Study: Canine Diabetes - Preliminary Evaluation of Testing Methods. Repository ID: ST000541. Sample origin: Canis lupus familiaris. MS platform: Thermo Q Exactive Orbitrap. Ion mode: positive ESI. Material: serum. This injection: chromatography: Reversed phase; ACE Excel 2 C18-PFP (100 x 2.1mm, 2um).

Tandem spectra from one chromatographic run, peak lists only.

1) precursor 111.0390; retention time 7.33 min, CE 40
{"mzs": [87.0040, 56.9651, 88.0232, 96.0095, 97.0097, 88.0044, 79.0177, 72.9370, 98.0070, 77.0127],
 "intensities": [100, 47, 38, 31, 29, 13, 11, 11, 11, 8]}

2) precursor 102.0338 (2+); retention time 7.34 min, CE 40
{"mzs": [56.9651, 76.5152, 67.5100, 88.0233, 79.0178, 58.5048, 85.5206, 97.0285],
 "intensities": [100, 51, 44, 32, 23, 8, 7, 4]}

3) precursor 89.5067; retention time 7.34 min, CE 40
{"mzs": [56.9651, 79.0179, 87.0039, 72.0808],
 "intensities": [100, 9, 6, 4]}

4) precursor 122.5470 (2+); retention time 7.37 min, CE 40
{"mzs": [56.9650, 88.0231, 79.0179, 67.5099, 76.5152, 58.5048, 70.0125, 97.0285, 85.5206, 88.5249],
 "intensities": [100, 98, 96, 51, 45, 11, 8, 6, 5, 5]}

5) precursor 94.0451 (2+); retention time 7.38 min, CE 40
{"mzs": [71.0291, 80.0344, 59.5214, 68.5265, 71.5297, 72.0279, 80.5351, 100.0242, 82.5371],
 "intensities": [100, 55, 22, 14, 12, 7, 7, 5, 4]}

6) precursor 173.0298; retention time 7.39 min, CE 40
{"mzs": [122.0192, 150.0145, 99.0033, 148.9770, 90.9031, 125.9607, 71.9293, 107.9504, 97.0074, 149.9399],
 "intensities": [100, 61, 45, 35, 30, 25, 15, 15, 15, 13]}

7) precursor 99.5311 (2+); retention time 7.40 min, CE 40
{"mzs": [56.9651, 76.5153, 87.0040, 88.0231, 67.5100, 79.0180, 85.5206, 113.9635, 131.9741, 58.5048],
 "intensities": [100, 45, 42, 40, 37, 25, 20, 9, 9, 8]}

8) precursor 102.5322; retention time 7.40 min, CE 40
{"mzs": [56.9651, 88.0231, 79.0179],
 "intensities": [100, 36, 22]}

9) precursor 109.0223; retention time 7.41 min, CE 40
{"mzs": [87.0040, 96.0095, 86.0065, 77.9986, 72.9370],
 "intensities": [100, 26, 10, 5, 4]}

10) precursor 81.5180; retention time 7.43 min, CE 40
{"mzs": [56.9651, 71.0291],
 "intensities": [100, 7]}

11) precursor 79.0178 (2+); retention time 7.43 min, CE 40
{"mzs": [56.9651, 76.5151, 67.5100, 85.5206],
 "intensities": [100, 49, 40, 10]}

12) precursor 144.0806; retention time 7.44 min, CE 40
{"mzs": [122.0191, 84.9597, 144.0811, 121.9660, 97.0077, 102.9704, 56.9651, 62.9294, 88.0232, 79.0179],
 "intensities": [100, 83, 63, 38, 37, 22, 21, 20, 14, 12]}

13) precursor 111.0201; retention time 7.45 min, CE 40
{"mzs": [87.0040, 56.9651, 96.0094, 97.0095, 88.0231, 88.0041, 79.0179, 77.9986, 86.0179, 72.9370],
 "intensities": [100, 50, 30, 25, 19, 18, 14, 5, 4, 4]}

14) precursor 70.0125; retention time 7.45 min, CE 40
{"mzs": [56.9651],
 "intensities": [100]}

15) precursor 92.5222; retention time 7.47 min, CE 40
{"mzs": [60.9579, 58.9610, 56.9648, 90.0196, 56.9278, 61.8892, 81.0144],
 "intensities": [100, 10, 10, 8, 7, 7, 7]}

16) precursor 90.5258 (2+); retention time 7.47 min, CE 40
{"mzs": [56.9651, 76.5151, 67.5101, 58.5049, 79.0177, 88.0229, 85.5206],
 "intensities": [100, 46, 34, 9, 9, 9, 8]}

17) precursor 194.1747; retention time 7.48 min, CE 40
{"mzs": [135.0443, 107.0492, 58.0655, 184.1574],
 "intensities": [100, 20, 12, 11]}

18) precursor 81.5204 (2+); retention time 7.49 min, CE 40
{"mzs": [56.9651, 76.5151, 67.5100, 71.0290, 85.5206],
 "intensities": [100, 60, 50, 5, 4]}

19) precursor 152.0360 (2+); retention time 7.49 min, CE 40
{"mzs": [56.9651, 129.0205, 115.0231, 118.0348, 105.0031, 97.0092, 146.0305, 128.0197, 172.9524, 124.0757],
 "intensities": [100, 93, 83, 69, 42, 38, 38, 29, 28, 23]}

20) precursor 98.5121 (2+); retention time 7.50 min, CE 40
{"mzs": [87.0040, 56.9651, 113.9635, 131.9739, 96.0095, 76.5151, 88.0231, 67.5099, 79.0177, 85.5204],
 "intensities": [100, 71, 54, 39, 35, 34, 23, 18, 18, 15]}

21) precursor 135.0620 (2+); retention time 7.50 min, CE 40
{"mzs": [56.9651, 112.0462, 106.0649, 73.0647, 55.1253, 135.0657, 245.5024, 59.0496, 159.5260, 58.8393],
 "intensities": [100, 47, 45, 42, 31, 31, 27, 27, 26, 25]}

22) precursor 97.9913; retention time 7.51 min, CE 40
{"mzs": [87.0041, 56.9651, 96.0094, 72.9371, 56.0498, 90.9477],
 "intensities": [100, 26, 21, 20, 20, 17]}

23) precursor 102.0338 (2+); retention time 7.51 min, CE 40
{"mzs": [56.9651, 67.5100, 76.5151, 88.0231, 79.0177, 58.5049, 85.5205, 70.0126],
 "intensities": [100, 50, 45, 32, 28, 11, 6, 5]}

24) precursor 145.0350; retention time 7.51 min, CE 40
{"mzs": [122.0191, 97.0077, 121.9661, 84.9597, 62.9292, 78.9970, 102.9703, 99.0028, 56.9652],
 "intensities": [100, 29, 24, 21, 17, 7, 6, 4, 4]}

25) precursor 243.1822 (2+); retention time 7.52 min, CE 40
{"mzs": [102.0911, 202.1076, 123.1170, 193.1382, 57.0700, 243.1823, 84.0808, 81.0701, 85.0649, 145.0499],
 "intensities": [100, 40, 39, 32, 28, 25, 21, 14, 14, 13]}

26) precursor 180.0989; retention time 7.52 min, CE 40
{"mzs": [56.9651, 129.9793, 111.9686, 84.9597, 97.9916, 70.9419, 116.0022, 180.1012, 94.9198, 72.0342],
 "intensities": [100, 30, 28, 14, 9, 8, 7, 7, 7, 7]}

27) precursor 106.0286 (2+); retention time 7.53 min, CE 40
{"mzs": [71.5050, 80.5102, 64.9550, 126.1865, 97.1252, 107.7850, 66.7025, 159.5114, 51.4066, 60.3658],
 "intensities": [100, 60, 49, 29, 27, 27, 24, 23, 23, 22]}

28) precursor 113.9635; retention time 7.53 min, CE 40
{"mzs": [71.0291, 80.0344, 91.0576, 72.9371, 90.9476, 69.0701],
 "intensities": [100, 57, 18, 11, 8, 5]}

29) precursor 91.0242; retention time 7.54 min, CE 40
{"mzs": [56.9651, 76.5151, 67.5101, 58.5050, 85.5203, 88.0232, 79.0177],
 "intensities": [100, 49, 41, 9, 8, 7, 5]}

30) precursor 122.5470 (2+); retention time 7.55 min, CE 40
{"mzs": [79.0179, 88.0231, 56.9650, 67.5100, 76.5151, 58.5047, 70.0125, 97.0285, 85.5203, 88.5250],
 "intensities": [100, 99, 99, 49, 46, 11, 10, 6, 5, 4]}

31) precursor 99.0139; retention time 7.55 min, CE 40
{"mzs": [56.9651, 87.0039, 96.0095, 88.0232, 79.0177, 72.9372, 77.0170, 97.0096],
 "intensities": [100, 50, 32, 25, 10, 9, 6, 6]}

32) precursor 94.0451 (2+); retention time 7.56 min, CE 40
{"mzs": [71.0291, 80.0344, 59.5213, 71.5297, 68.5265, 80.5351, 72.0279, 82.5372, 100.0242],
 "intensities": [100, 51, 22, 15, 14, 9, 7, 5, 5]}

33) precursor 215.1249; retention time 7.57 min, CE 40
{"mzs": [215.1256, 65.8242, 61.4818, 77.4600, 54.0852, 86.3248, 61.4085, 51.9176, 75.6636],
 "intensities": [100, 11, 10, 10, 10, 10, 9, 9, 9]}

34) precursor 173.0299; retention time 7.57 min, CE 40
{"mzs": [146.0600, 128.0494, 122.0193, 150.0139, 99.0032],
 "intensities": [100, 17, 10, 7, 4]}

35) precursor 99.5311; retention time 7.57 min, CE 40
{"mzs": [56.9651, 87.0040, 88.0230, 79.0179, 96.0092, 72.9372],
 "intensities": [100, 19, 19, 18, 7, 4]}

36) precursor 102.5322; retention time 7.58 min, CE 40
{"mzs": [56.9651, 88.0231, 79.0179],
 "intensities": [100, 32, 23]}

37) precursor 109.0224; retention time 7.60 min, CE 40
{"mzs": [87.0040, 96.0095, 86.0065, 72.9370, 77.9986, 90.9475],
 "intensities": [100, 28, 13, 5, 5, 4]}

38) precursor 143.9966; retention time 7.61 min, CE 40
{"mzs": [84.9597, 122.0191, 88.0232, 56.9651, 79.0179, 102.9704, 97.0077, 121.9662, 120.9808, 62.9294],
 "intensities": [100, 49, 32, 29, 25, 24, 21, 20, 13, 12]}

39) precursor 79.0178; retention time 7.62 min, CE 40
{"mzs": [56.9651, 76.5151, 67.5100, 58.5049, 60.0448],
 "intensities": [100, 42, 41, 10, 9]}

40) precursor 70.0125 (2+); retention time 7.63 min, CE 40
{"mzs": [76.5153, 56.9650, 59.1592, 57.9098],
 "intensities": [100, 81, 63, 61]}

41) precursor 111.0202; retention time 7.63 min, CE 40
{"mzs": [87.0041, 56.9652, 88.0232, 96.0095, 97.0095, 79.0179, 72.9372, 77.0126, 88.0043, 86.0179],
 "intensities": [100, 48, 31, 24, 20, 18, 14, 11, 6, 4]}

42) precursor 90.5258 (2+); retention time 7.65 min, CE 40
{"mzs": [56.9651, 76.5152, 67.5100, 88.0231, 85.5206, 58.5049, 79.0180],
 "intensities": [100, 61, 38, 12, 8, 8, 8]}

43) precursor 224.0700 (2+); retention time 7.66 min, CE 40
{"mzs": [131.9739, 113.9632, 159.9692, 56.9425, 155.9750, 177.9563, 176.9809, 72.9371, 132.9588, 252.2683],
 "intensities": [100, 91, 67, 29, 23, 22, 21, 20, 16, 16]}

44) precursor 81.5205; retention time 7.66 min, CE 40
{"mzs": [56.9651, 71.0293],
 "intensities": [100, 5]}

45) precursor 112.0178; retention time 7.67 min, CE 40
{"mzs": [56.9651, 97.0096, 86.0180, 88.0231, 98.0072, 88.0043, 79.0177, 77.0129, 92.9206, 89.0018],
 "intensities": [100, 40, 37, 35, 19, 18, 13, 12, 9, 8]}

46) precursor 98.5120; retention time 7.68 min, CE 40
{"mzs": [87.0040, 56.9651, 96.0097, 72.9372, 88.0232, 90.9477, 79.0180, 72.0443, 97.0097],
 "intensities": [100, 81, 25, 22, 18, 16, 7, 5, 4]}

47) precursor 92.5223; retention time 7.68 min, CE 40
{"mzs": [60.9580, 78.5116, 69.5065, 56.9651, 87.5170, 50.8470, 57.7360],
 "intensities": [100, 68, 40, 15, 12, 8, 8]}

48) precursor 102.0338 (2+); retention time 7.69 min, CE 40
{"mzs": [56.9651, 67.5100, 76.5152, 88.0231, 79.0179, 58.5049, 85.5206, 60.0448],
 "intensities": [100, 55, 53, 31, 28, 10, 8, 6]}

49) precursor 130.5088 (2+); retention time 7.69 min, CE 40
{"mzs": [87.0040, 96.0092, 97.0097, 113.9635, 88.0042, 85.5204, 76.5150, 98.5122, 106.0146, 88.0232],
 "intensities": [100, 31, 28, 15, 11, 10, 9, 7, 7, 6]}

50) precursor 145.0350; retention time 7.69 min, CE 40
{"mzs": [122.0191, 97.0076, 121.9660, 84.9597, 62.9294, 78.9971, 102.9703, 99.0034],
 "intensities": [100, 31, 23, 21, 16, 6, 5, 5]}

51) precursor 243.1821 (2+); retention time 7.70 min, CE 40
{"mzs": [102.0912, 123.1165, 81.0699, 302.1953, 243.1823, 62.0602, 84.0808, 113.0960],
 "intensities": [100, 25, 25, 19, 16, 15, 13, 5]}

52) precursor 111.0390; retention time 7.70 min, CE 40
{"mzs": [87.0039, 56.9651, 96.0095, 88.0231, 97.0096, 79.0180, 88.0043, 72.9372, 77.0129, 89.0017],
 "intensities": [100, 43, 32, 18, 15, 14, 13, 9, 6, 4]}

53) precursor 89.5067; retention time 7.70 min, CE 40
{"mzs": [56.9651, 79.0179, 87.0039],
 "intensities": [100, 10, 6]}

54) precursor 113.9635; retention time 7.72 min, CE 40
{"mzs": [71.0291, 80.0344, 91.0574, 72.9372, 90.9477, 91.0011],
 "intensities": [100, 50, 22, 11, 6, 5]}

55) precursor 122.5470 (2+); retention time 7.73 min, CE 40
{"mzs": [88.0231, 79.0179, 56.9650, 67.5100, 76.5152, 58.5048, 70.0126, 97.0285, 88.5249, 85.5206],
 "intensities": [100, 98, 97, 49, 43, 11, 9, 7, 5, 4]}

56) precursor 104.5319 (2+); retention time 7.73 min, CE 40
{"mzs": [60.9580, 78.5117, 69.5066, 90.0197, 81.0144, 58.0654, 56.9651, 60.5013, 87.5173],
 "intensities": [100, 61, 57, 36, 30, 16, 10, 5, 4]}

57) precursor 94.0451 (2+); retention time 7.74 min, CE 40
{"mzs": [71.0291, 80.0344, 59.5213, 68.5265, 71.5297, 72.0279, 80.5350, 82.5371, 81.0331, 100.0241],
 "intensities": [100, 50, 20, 16, 13, 9, 7, 5, 4, 4]}

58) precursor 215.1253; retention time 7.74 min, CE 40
{"mzs": [215.1260, 69.7844],
 "intensities": [100, 25]}

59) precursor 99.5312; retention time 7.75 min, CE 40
{"mzs": [56.9651, 88.0229, 87.0040, 79.0177, 72.9372, 97.0095, 84.9969],
 "intensities": [100, 36, 35, 25, 9, 6, 5]}

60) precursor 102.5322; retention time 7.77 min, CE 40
{"mzs": [56.9651, 88.0233, 79.0179],
 "intensities": [100, 30, 21]}
